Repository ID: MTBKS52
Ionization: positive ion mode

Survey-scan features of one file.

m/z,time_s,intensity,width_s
117.933,4,2.2e1,5
186.953,6,3.0e1,3
258.878,6,1.1e1,3
112.952,7,1.3e1,6
117.937,8,2.2e1,7
143.954,9,1.9e1,5
114.967,11,1.6e1,10
142.963,12,1.2e1,7
113.961,14,4.5e1,3
143.959,14,2.4e1,9
117.940,14,1.5e1,4
130.966,16,4.4e1,29
112.953,16,1.3e1,4
113.966,16,4.8e1,4
139.961,16,1.2e1,3
186.954,18,2.7e1,9
143.953,19,1.8e1,5
113.964,19,5.3e1,20
114.971,20,1.1e1,5
186.958,22,2.7e1,7
135.944,22,1.3e1,5
118.940,23,1.4e1,5
145.930,24,2.7e1,6
112.963,27,1.2e1,3
114.963,27,1.1e1,5
117.933,28,2.4e1,12
186.958,29,2.7e1,5
143.959,31,2.6e1,12
114.968,33,1.5e1,6
118.940,35,1.5e1,3
112.957,36,1.1e1,3
130.963,36,4.0e1,8
143.953,37,2.2e1,7
195.910,37,1.4e1,2
107.948,37,1.1e1,7
117.934,39,2.6e1,5
135.944,39,1.4e1,4
113.962,40,4.8e1,4
412.913,42,6.9e1,4
529.861,42,4.4e1,4
900.765,42,2.5e1,3
385.918,43,7.2e1,3
555.852,43,6.7e1,4
524.895,43,6.5e1,4
445.831,43,5.4e1,4
327.893,43,4.9e1,3
442.867,43,4.9e1,3
233.924,43,3.0e1,4
901.763,43,2.4e1,2
130.020,43,2.3e1,4
569.839,43,2.3e1,3
110.677,43,2.1e1,3
151.949,43,2.1e1,4
152.034,43,2.0e1,2
709.750,43,1.2e1,4
527.875,43,7.5e1,3
270.945,43,7.1e1,3
496.908,43,5.5e1,4
450.900,43,5.3e1,4
525.895,43,5.2e1,3
100.024,43,4.7e1,4
481.852,43,4.6e1,3
116.987,43,3.6e1,4
732.762,43,2.2e1,3
568.843,43,2.0e1,3
105.964,43,1.7e1,4
817.746,43,1.6e1,3
441.872,44,7.5e1,4
526.896,44,6.3e1,4
452.899,44,4.6e1,3
483.848,44,4.3e1,3
263.935,44,4.2e1,2
675.803,44,3.1e1,3
368.875,44,2.9e1,3
105.004,44,2.3e1,3
256.938,44,6.4e1,4
132.997,44,2.9e1,4
123.044,44,2.8e1,2
612.714,47,7.5e1,2
530.753,47,4.6e1,2
1047.458,47,4.5e1,3
187.027,50,3.4e1,4
348.772,50,5.8e1,4
134.045,50,5.3e1,4
120.065,51,5.2e1,3
494.834,51,2.2e1,3
149.063,51,6.0e1,4
131.052,51,5.3e1,4
252.970,52,5.0e1,4
388.899,52,2.8e1,2
203.049,53,7.5e1,4
169.056,53,1.6e1,2
249.035,53,6.1e1,3
159.050,53,2.0e1,3
475.172,56,6.0e1,4
448.162,56,4.5e1,4
261.037,56,7.4e1,3
712.189,56,6.6e1,2
576.094,56,6.3e1,3
541.129,56,5.7e1,3
